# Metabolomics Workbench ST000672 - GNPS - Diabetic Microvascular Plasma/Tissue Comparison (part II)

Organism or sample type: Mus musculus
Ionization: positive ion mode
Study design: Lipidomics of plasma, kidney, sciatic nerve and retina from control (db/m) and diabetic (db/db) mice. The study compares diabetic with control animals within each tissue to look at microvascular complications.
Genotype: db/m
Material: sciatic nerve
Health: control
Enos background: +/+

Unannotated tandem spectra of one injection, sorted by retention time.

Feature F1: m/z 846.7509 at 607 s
mz_array = [263.2354,547.4659,549.4816,573.4813,575.4965,601.5123,603.5274,811.7115,829.7197,846.7451]
intensity_array = [148,813,828,1000,944,618,100,106,587,760]

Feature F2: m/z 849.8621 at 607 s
mz_array = [549.4783,550.4851,551.4918,552.4948,574.4886,575.4931,576.4989,577.5065,578.5103,832.7347]
intensity_array = [472,649,654,496,353,764,1000,947,807,283]

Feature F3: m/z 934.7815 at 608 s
mz_array = [102.1278,589.5153,615.5383,619.5248,637.5273,847.6754,852.7064,916.8566,917.7501,934.7772]
intensity_array = [66,162,34,44,37,36,133,33,68,1000]

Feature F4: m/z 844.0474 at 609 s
mz_array = [124.9990,184.0721,185.0747,547.4811,573.4921,575.4801,659.5829,659.6129,841.9492,841.9943]
intensity_array = [30,1000,23,10,57,32,123,19,13,26]

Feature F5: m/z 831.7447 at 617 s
mz_array = [184.0719,523.4681,549.4849,551.5020,575.4995,577.5144,603.5321,690.6449,813.7332,831.7383]
intensity_array = [46,67,366,176,412,380,77,125,44,1000]

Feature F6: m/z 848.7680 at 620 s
mz_array = [263.2363,547.4681,549.4820,551.4977,575.4977,577.0721,577.5115,603.5293,831.7372,848.7614]
intensity_array = [79,69,790,690,1000,72,745,288,156,613]

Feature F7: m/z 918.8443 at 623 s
mz_array = [88.1133,601.5185,611.9399,612.8788,613.8885,614.8915,615.9000,858.7664,915.8979,918.8416]
intensity_array = [204,6,6,37,514,289,18,7,6,1000]

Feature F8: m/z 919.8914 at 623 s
mz_array = [88.1135,89.1160,613.8883,614.8901,615.8951,616.9019,916.9141]
intensity_array = [566,57,450,1000,498,28,20]

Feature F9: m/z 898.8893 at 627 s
mz_array = [184.0712,263.2371,339.2868,577.5128,599.5009,601.5134,603.5283,881.7455,895.8574,895.9150]
intensity_array = [143,23,21,46,697,1000,84,415,20,23]

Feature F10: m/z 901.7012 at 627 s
mz_array = [599.5008,600.5044,601.5150,602.5185,603.5312,604.5339,606.5499,628.5352,866.7635,884.7725]
intensity_array = [242,389,812,1000,636,802,139,89,109,646]

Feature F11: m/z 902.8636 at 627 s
mz_array = [265.2531,575.5005,600.5039,601.5142,602.5195,603.5291,604.5385,605.5381,629.5449,885.7803]
intensity_array = [54,66,76,272,355,1000,264,343,57,296]

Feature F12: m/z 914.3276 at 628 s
mz_array = [589.5178,599.4985,601.5158,603.5354,615.5307,617.5482,629.5430,879.7727,897.7833,914.3242]
intensity_array = [38,98,908,63,1000,869,49,48,263,55]

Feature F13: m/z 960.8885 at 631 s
mz_array = [60.0830,88.1138,100.1132,102.1287,184.0719,872.7029,873.7042,957.8224,960.8869]
intensity_array = [7,13,10,433,7,16,114,8,1000]

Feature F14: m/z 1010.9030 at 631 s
mz_array = [60.0823,100.1159,102.1280,577.5305,824.7576,851.7783,1010.9072]
intensity_array = [14,79,152,64,76,52,1000]

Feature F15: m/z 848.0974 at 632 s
mz_array = [184.0724,549.4928,550.4777,574.4903,575.4928,575.5172,576.4985,602.5156,662.6063,760.5861]
intensity_array = [264,333,161,164,164,171,361,144,201,1000]

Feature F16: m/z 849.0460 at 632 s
mz_array = [135.1189,184.0725,549.4843,551.4997,575.4996,577.5162,603.5369,761.5713,831.7303,846.0573]
intensity_array = [11,12,444,237,1000,471,68,20,32,13]

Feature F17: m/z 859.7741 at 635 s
mz_array = [184.0730,185.0768,562.5240,575.5024,577.5143,579.5313,602.5215,603.5314,841.7640,859.7660]
intensity_array = [191,24,26,67,584,89,25,373,26,1000]

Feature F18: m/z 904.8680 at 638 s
mz_array = [577.5125,601.5161,602.5192,603.5262,604.5335,605.5383,606.5507,607.5527,631.5580,887.7922]
intensity_array = [116,159,461,742,903,1000,419,443,146,269]

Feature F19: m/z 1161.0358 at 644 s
mz_array = [262.2531,264.2661,612.6081,614.6170,630.6146,632.6307,648.6281,792.6715,1143.0186,1161.0265]
intensity_array = [21,34,50,25,148,26,27,17,1000,836]

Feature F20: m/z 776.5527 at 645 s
mz_array = [184.0711,294.3295,385.2730,392.2933,392.3252,635.5336,661.6104,758.5543,759.6061,776.5491]
intensity_array = [12,21,302,141,14,13,139,16,14,1000]

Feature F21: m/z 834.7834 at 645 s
mz_array = [535.5058,537.5222,547.4714,561.5201,563.5393,575.4973,577.5184,589.5543,817.7607,834.7826]
intensity_array = [176,1000,28,852,211,302,218,64,139,864]

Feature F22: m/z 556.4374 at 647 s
mz_array = [89.0644,133.0847,177.1129,371.2159,371.2358,415.3158,539.4092,556.4412]
intensity_array = [48,70,103,34,109,115,94,1000]

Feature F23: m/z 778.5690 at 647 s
mz_array = [116.1451,294.3196,387.2859,389.2999,390.2782,392.2914,605.5546,637.5532,760.5521,778.5731]
intensity_array = [58,21,456,38,21,180,15,20,29,1000]

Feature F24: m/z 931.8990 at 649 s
mz_array = [602.5208,603.5321,604.5357,629.5489,630.5527,631.5632,632.5666,633.5854,634.5840,914.8226]
intensity_array = [138,581,765,104,210,713,1000,132,259,286]

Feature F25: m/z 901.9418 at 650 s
mz_array = [184.0726,185.0758,600.5016,601.5156,602.5183,603.5312,604.5344,866.7657,884.7733]
intensity_array = [334,40,27,504,1000,270,517,25,181]

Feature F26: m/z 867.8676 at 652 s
mz_array = [253.2527,551.5016,552.5047,566.5186,578.6871,579.5316,580.5352,593.5493,594.5523,865.0402]
intensity_array = [31,16,34,25,25,720,1000,37,81,27]

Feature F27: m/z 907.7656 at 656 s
mz_array = [577.5189,578.5214,579.5318,580.5365,605.5495,606.5530,607.5641,608.5682,633.5797,634.5836]
intensity_array = [215,372,81,128,551,1000,360,663,248,561]

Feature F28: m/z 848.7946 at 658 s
mz_array = [339.2884,549.4855,551.4996,575.5002,576.4998,577.5155,591.5286,603.5303,761.5869,831.7329]
intensity_array = [29,507,246,1000,22,530,72,69,57,31]

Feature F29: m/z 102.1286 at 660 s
mz_array = [53.0081,57.0740,58.0684,59.8993,60.0480,60.0843,72.0836,74.0983,102.1295]
intensity_array = [10,14,117,7,354,414,18,82,1000]

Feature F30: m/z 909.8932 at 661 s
mz_array = [579.5211,580.5209,606.5493,607.5544,608.5590,609.5681,610.5717,634.5801,635.5821,636.5877]
intensity_array = [420,278,488,971,1000,559,493,205,417,399]

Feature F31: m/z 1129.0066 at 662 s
mz_array = [573.4821,575.4997,577.5161,601.5162,603.5300,829.7225,855.7356,857.7502,1111.9752,1129.0027]
intensity_array = [74,286,111,107,111,203,236,113,68,1000]

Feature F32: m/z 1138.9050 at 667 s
mz_array = [164.0083,339.2907,414.2740,459.2466,502.2890,752.5533,856.7397,1138.9052]
intensity_array = [8,11,14,56,500,341,8,1000]

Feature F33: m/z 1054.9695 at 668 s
mz_array = [88.1129,100.1137,953.8619,989.8516,1054.9681]
intensity_array = [87,35,19,108,1000]

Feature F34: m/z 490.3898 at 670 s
mz_array = [83.0859,88.1152,100.1132,102.1264,430.1233,455.3379,473.3258,490.3854]
intensity_array = [103,77,591,23,62,24,113,1000]

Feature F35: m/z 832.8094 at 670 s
mz_array = [184.0703,533.5259,535.5445,559.5443,561.5541,691.6582,717.6687,731.5739,774.5985,832.8035]
intensity_array = [56,72,659,491,104,90,231,67,64,1000]

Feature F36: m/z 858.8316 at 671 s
mz_array = [184.0726,535.5405,559.5392,561.5579,563.5602,585.5597,587.5691,717.6516,841.7991,858.8230]
intensity_array = [475,25,392,706,25,47,75,23,127,1000]

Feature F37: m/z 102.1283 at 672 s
mz_array = [53.0061,57.0747,58.0686,59.8996,60.0481,60.0846,67.9920,72.0829,74.0988,102.1297]
intensity_array = [9,13,131,11,497,368,5,20,89,1000]

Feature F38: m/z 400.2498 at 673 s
mz_array = [74.1025,88.1140,89.0621,102.1255,121.0680,193.0994,271.1497,340.3546,383.2726,400.2507]
intensity_array = [16,1000,34,18,40,13,263,67,124,457]

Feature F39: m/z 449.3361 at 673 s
mz_array = [59.0643,88.1130,89.1143,102.1289,345.0406,362.2278,449.3380]
intensity_array = [513,58,25,135,16,17,1000]

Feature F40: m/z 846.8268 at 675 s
mz_array = [184.0730,547.4663,549.4870,549.5612,573.4868,573.5573,575.5023,601.5154,661.6100,846.8179]
intensity_array = [266,401,726,588,616,420,1000,156,361,608]

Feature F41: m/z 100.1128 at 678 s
mz_array = [53.0405,55.0579,58.0683,58.0755,59.0569,69.0440,70.0650,83.0881,85.0895,100.1150]
intensity_array = [55,1000,72,29,29,21,47,850,35,979]

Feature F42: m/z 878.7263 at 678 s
mz_array = [577.5139,578.5168,579.5246,593.5942,603.5295,604.5354,605.5444,619.5786,763.6470,861.7999]
intensity_array = [545,503,1000,61,94,280,829,53,40,39]

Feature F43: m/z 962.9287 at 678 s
mz_array = [576.5049,577.5085,605.5393,661.6068,662.6074,663.6167,664.6276,665.6296,688.6284,689.6331]
intensity_array = [725,775,337,322,638,963,540,649,504,1000]

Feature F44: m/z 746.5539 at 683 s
mz_array = [184.0732,605.5477,631.5530,631.5826,648.4961,703.4586]
intensity_array = [487,1000,67,26,27,22]

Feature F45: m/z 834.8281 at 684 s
mz_array = [535.4659,535.5424,549.4836,561.4880,561.5599,563.5043,563.5722,575.5018,775.5832,834.8238]
intensity_array = [65,571,71,119,737,104,202,86,62,1000]

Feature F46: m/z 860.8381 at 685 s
mz_array = [184.0740,561.4853,561.5574,563.5044,563.5751,575.4954,587.5733,589.5865,675.6273,860.8354]
intensity_array = [90,56,270,64,534,66,308,109,141,1000]

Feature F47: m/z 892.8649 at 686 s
mz_array = [577.5189,591.5705,593.5856,619.5994,621.6135,647.6312,709.5991,833.6011,875.8373,892.8601]
intensity_array = [164,68,788,1000,145,59,60,80,112,931]

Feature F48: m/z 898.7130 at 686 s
mz_array = [184.0725,599.5020,599.5669,600.5020,601.5168,603.5267,881.7635,895.8705,895.9108]
intensity_array = [161,518,26,36,1000,104,333,52,33]

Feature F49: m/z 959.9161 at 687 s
mz_array = [59.0635,102.1287,184.0722,603.5323,660.5972,872.7048,877.7229,901.7256,901.7547,942.8957]
intensity_array = [25,29,72,26,61,1000,87,83,93,33]

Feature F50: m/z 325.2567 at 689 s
mz_array = [84.0816,88.1138,208.1673,223.1021,238.1553,242.1874,264.9921,265.0423,307.1937,325.2615]
intensity_array = [127,1000,83,248,200,150,238,88,167,577]

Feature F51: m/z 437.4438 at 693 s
mz_array = [88.1137,150.0284,155.0108,339.2784,339.2917,339.3167,377.1909,377.2509,419.2576,437.4461]
intensity_array = [1000,165,221,142,341,213,367,300,166,202]

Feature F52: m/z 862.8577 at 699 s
mz_array = [519.5116,533.5286,563.5010,563.5734,575.5011,577.5170,589.5163,589.5897,591.6067,761.5891]
intensity_array = [129,177,296,871,193,182,239,832,1000,175]

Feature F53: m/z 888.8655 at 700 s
mz_array = [184.0721,589.5165,589.5893,591.5336,591.6075,601.5194,603.5295,617.6204,703.6560,888.8673]
intensity_array = [109,394,707,163,176,151,167,232,95,1000]

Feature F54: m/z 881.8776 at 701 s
mz_array = [599.4983,625.5113,808.7853,879.0668,881.8727]
intensity_array = [11,7,111,8,1000]

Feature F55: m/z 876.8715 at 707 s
mz_array = [575.5005,576.5041,577.5153,578.5186,579.5256,602.5179,603.5312,605.5434,605.6199,859.7693]
intensity_array = [77,71,1000,36,70,43,610,44,42,45]

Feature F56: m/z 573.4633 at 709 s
mz_array = [59.0634,384.3170,407.1953,410.2056,413.2688,453.1806,453.2251,513.2144,556.2733,556.3116]
intensity_array = [1000,314,323,324,285,533,171,272,189,283]

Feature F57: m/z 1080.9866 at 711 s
mz_array = [599.4993,781.6982,783.7199,785.7292,809.7299,995.8937,1022.9053,1063.9550,1063.9984,1080.9781]
intensity_array = [103,21,185,41,19,288,53,69,17,1000]

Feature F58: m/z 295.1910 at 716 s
mz_array = [88.1145,162.1004,175.1137,212.1396,221.1163,222.1218,234.9026,239.1272,278.1810,295.1892]
intensity_array = [62,70,66,88,309,103,68,77,62,1000]

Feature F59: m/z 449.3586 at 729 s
mz_array = [59.0635,88.1140,102.1288,350.3445]
intensity_array = [1000,33,58,25]

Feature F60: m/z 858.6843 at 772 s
mz_array = [184.0731,561.4852,673.6075,685.6125,717.6823,773.5244,793.5483,798.5467,855.9673,858.6887]
intensity_array = [110,6,21,6,7,37,6,5,8,1000]

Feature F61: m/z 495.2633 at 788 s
mz_array = [102.1295,103.1330,301.1411,406.4004,407.4042,413.2651,434.9435,478.4841,495.2701]
intensity_array = [31,19,39,18,43,1000,19,32,210]

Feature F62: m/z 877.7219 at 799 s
mz_array = [575.5016,576.5056,577.5174,578.5206,579.5309,580.5306,603.5327,604.5356,606.5503,860.7731]
intensity_array = [52,98,560,1000,43,52,300,636,36,46]

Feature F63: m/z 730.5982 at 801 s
mz_array = [294.3144,307.2980,339.2888,340.2939,341.2953,391.2767,392.2916,462.2973,589.5522,712.5619]
intensity_array = [36,37,1000,63,39,28,521,54,287,52]

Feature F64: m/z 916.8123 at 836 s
mz_array = [603.5321,617.5477,821.4617,829.5613,831.5888,834.6665,853.5572,858.6823,858.7140,916.8165]
intensity_array = [35,91,48,124,41,33,62,52,24,1000]

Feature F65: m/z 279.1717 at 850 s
mz_array = [88.1133,98.9764,149.0235,158.9964,159.0329,173.0525,201.0466,205.0864,219.0543,219.0903]
intensity_array = [166,1000,536,486,603,31,267,57,214,167]

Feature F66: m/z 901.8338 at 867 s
mz_array = [184.0729,185.0760,600.5045,601.5164,602.5200,603.5317,604.5364,716.6701,884.7780,898.9077]
intensity_array = [127,23,38,509,1000,258,506,21,174,23]

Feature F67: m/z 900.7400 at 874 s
mz_array = [184.0728,339.2891,599.4991,600.5048,601.5150,602.5210,603.5318,715.6620,865.7546,883.7711]
intensity_array = [107,11,32,19,1000,31,461,31,13,130]

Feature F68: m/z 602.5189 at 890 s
mz_array = [88.1133,212.1173,385.3302,416.2551,417.2665,507.1563,525.2142,525.8852,542.2867,602.5162]
intensity_array = [285,84,8,11,8,27,32,19,13,1000]

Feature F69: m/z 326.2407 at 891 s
mz_array = [88.1133,107.9680,224.1001,225.1142,239.1545,265.9558,265.9940,267.1732,309.2304,326.2440]
intensity_array = [771,91,69,63,100,119,146,48,268,1000]

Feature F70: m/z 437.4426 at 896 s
mz_array = [88.1140,149.0224,150.0284,339.2877,350.3387,377.1969,377.2503,392.2873,419.2618,437.4462]
intensity_array = [932,130,73,521,151,244,111,181,170,1000]

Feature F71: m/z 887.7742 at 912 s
mz_array = [184.0719,185.0829,590.5091,602.5302,688.6395,800.6084,809.5685,827.4606,869.8625,870.7654]
intensity_array = [1000,115,166,89,95,239,91,254,118,166]

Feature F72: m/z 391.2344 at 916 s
mz_array = [57.0732,71.0875,113.1332,121.0287,149.0235,167.0339,261.1485,279.1585]
intensity_array = [16,26,22,22,1000,120,23,78]

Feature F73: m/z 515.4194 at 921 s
mz_array = [88.1127,102.1294,115.0210,143.0160,329.2129,413.2629,414.2719,437.2148,455.2193,515.4169]
intensity_array = [142,72,26,121,168,30,71,56,157,1000]

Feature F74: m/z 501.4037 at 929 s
mz_array = [88.1133,102.1272,111.0928,323.2354,413.2636,441.0878,441.1069,466.2956,484.4352,501.4088]
intensity_array = [214,183,78,52,155,52,130,116,72,1000]

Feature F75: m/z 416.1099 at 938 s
mz_array = [88.1135,102.1283,255.2030,311.9037,319.2751,355.8807,355.9513,399.3227,399.3404,416.1080]
intensity_array = [1000,102,55,35,35,46,74,113,117,515]

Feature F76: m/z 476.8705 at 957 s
mz_array = [86.0992,88.1121,296.9129,416.9824,441.3255]
intensity_array = [62,355,153,1000,374]

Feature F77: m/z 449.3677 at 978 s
mz_array = [59.0634,88.1139,102.1284,350.3404]
intensity_array = [1000,26,38,21]

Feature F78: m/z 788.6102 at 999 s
mz_array = [184.0727,603.5317,788.6120]
intensity_array = [142,131,1000]

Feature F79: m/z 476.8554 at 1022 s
mz_array = [59.0644,86.0966,263.0150,356.9468,416.9834,417.0430]
intensity_array = [116,105,61,142,1000,231]

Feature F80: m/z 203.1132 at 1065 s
mz_array = [82.9992,101.0088,101.9510,102.1282,111.0034,143.0183,143.0546,161.0694,161.9663,203.1115]
intensity_array = [980,780,124,134,38,195,1000,39,42,460]

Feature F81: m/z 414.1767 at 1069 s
mz_array = [59.0663,88.1134,102.1290,190.0201,301.1446,302.1401,336.9113,378.9174,397.2189,397.2935]
intensity_array = [19,1000,147,26,33,78,21,70,28,19]

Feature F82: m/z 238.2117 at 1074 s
mz_array = [84.0832,88.1131,89.1157,112.0509,136.9221,155.0827,196.1065,196.1433,221.1512,238.2117]
intensity_array = [67,1000,37,36,33,31,42,107,56,249]

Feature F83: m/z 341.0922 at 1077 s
mz_array = [88.1133,152.0636,158.9060,176.9110,218.9621,221.0293,229.0523,304.8966,322.9149,341.0929]
intensity_array = [74,56,112,59,78,58,59,106,90,1000]

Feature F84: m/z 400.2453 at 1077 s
mz_array = [88.1134,121.0658,165.0906,217.9627,256.9601,271.1555,298.9496,339.9731,383.2793,400.2478]
intensity_array = [1000,47,44,36,37,203,56,82,332,724]

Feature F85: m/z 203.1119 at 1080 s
mz_array = [82.9992,101.0096,111.0076,119.0261,143.0190,143.0349,143.0550,161.0670,186.1065,203.1115]
intensity_array = [1000,849,62,48,223,77,958,131,50,473]

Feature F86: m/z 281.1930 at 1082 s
mz_array = [98.9760,100.9777,158.9957,159.0310,160.9976,161.0352,194.9229,221.0220,239.1499,264.1406]
intensity_array = [1000,389,317,397,931,344,256,285,413,233]

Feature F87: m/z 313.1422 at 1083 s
mz_array = [65.0413,88.1116,91.0559,121.0282,149.0228,184.1065,205.0857,234.8922,239.0739,313.1468]
intensity_array = [39,41,748,47,1000,49,357,88,89,602]

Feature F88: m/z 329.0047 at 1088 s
mz_array = [88.1137,98.9849,174.9884,176.9882,251.0037,252.9981,268.9918,294.2062,312.2076,329.0047]
intensity_array = [130,813,287,164,291,482,64,40,124,1000]

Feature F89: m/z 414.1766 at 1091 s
mz_array = [88.0767,88.1124,100.1105,102.1290,234.8832,268.8681,326.2891,327.2130,353.9338,354.1589]
intensity_array = [26,1000,75,300,37,30,44,116,129,35]

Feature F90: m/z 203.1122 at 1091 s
mz_array = [83.0001,101.0093,102.0919,143.0189,143.0570,161.0720,162.0050,168.1156,186.1140,203.1138]
intensity_array = [1000,658,105,301,868,70,50,41,75,297]

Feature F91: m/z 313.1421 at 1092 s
mz_array = [59.0607,65.0392,88.1142,91.0561,149.0235,205.0855,294.9109,296.1715,296.1942,296.2322]
intensity_array = [53,27,30,624,1000,332,31,30,43,53]

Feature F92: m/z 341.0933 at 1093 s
mz_array = [88.1150,102.1284,158.9055,172.9547,214.9577,218.9565,229.0418,296.8642,296.9528,341.0941]
intensity_array = [32,48,66,51,52,65,101,33,63,1000]

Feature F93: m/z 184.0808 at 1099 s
mz_array = [59.0616,82.9995,84.0839,100.0565,101.0086,101.1102,124.0246,125.1073,143.0563,184.0834]
intensity_array = [81,1000,120,61,479,277,652,68,492,356]

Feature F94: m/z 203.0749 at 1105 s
mz_array = [82.9991,101.0092,101.9498,102.0916,111.0038,143.0188,143.0553,161.0630,162.0070,203.0766]
intensity_array = [983,870,103,51,55,191,1000,57,62,175]

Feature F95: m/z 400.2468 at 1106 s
mz_array = [88.1135,256.9648,257.9683,271.1539,338.9677,339.9706,358.9587,365.2655,383.2774,400.2486]
intensity_array = [1000,138,181,317,240,404,67,51,440,861]

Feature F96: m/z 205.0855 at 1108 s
mz_array = [84.9954,102.9685,103.0078,118.0873,128.9574,145.0106,145.0159,145.0487,169.9710,205.0847]
intensity_array = [554,305,677,1000,149,271,203,792,171,296]

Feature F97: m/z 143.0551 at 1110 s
mz_array = [59.0635,60.0493,60.0811,82.9986,84.0821,96.0878,101.1090,102.0918,125.1164,126.0940]
intensity_array = [798,42,49,107,404,58,1000,283,53,53]

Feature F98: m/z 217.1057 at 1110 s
mz_array = [54.9878,98.9762,111.0411,118.0869,157.0193,157.0563,158.0103,158.0205,158.9977,217.1044]
intensity_array = [66,928,47,78,652,112,90,53,68,1000]

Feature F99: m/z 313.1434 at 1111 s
mz_array = [65.0410,88.1165,91.0561,149.0245,205.0850,295.1814,295.2247,296.1974,296.2165,313.1459]
intensity_array = [44,35,730,1000,215,65,32,35,55,535]

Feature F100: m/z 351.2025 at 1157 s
mz_array = [59.0630,84.0812,88.1140,127.0850,128.9553,155.0817,197.1310,244.9316,256.9060,332.8613]
intensity_array = [643,369,349,489,422,386,1000,872,397,791]

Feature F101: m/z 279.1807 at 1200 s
mz_array = [88.1135,98.9765,149.0233,158.9966,159.0327,201.0460,205.0863,219.0174,219.0541,219.0896]
intensity_array = [46,1000,279,592,553,289,37,77,212,163]
